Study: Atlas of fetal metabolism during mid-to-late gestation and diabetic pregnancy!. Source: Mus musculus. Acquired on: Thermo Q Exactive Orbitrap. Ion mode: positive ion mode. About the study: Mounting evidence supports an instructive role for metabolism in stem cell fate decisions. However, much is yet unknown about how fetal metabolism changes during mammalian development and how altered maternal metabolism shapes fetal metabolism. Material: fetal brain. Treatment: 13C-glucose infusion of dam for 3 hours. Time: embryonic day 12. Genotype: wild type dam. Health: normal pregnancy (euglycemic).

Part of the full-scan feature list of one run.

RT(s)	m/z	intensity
62	205.1177	5.2e3
62	152.0701	5.1e3
62	118.0721	4.7e3
65	243.1369	1.4e4
65	154.9897	1.1e4
65	340.1210	6.9e3
65	104.0589	5.9e3
65	204.0861	4.4e3
68	210.0715	5.8e3
68	201.1844	5.5e3
72	139.0750	5.7e3
75	212.0651	9.5e3
85	384.5808	2.1e5
85	540.4248	2.0e5
88	738.5044	2.3e5
88	794.5654	2.3e5
88	554.1749	2.3e5
88	419.3144	2.3e5
88	798.5615	2.2e5
88	784.5097	2.2e5
88	89.6178	2.1e5
88	467.2774	1.9e5
88	568.4555	1.7e5
88	87.5105	1.4e5
90	544.3615	2.2e5
90	78.2794	2.1e5
90	858.5946	2.0e5
90	84.0606	2.0e5
90	90.0657	2.0e5
90	391.2832	1.9e5
90	570.4554	1.8e5
90	84.7314	1.7e5
90	703.2119	1.7e5
93	589.5642	2.3e5
93	676.4532	2.2e5
93	288.2521	2.1e5
93	81.6169	2.0e5
96	355.3671	2.3e5
96	386.2078	2.3e5
96	355.2830	2.2e5
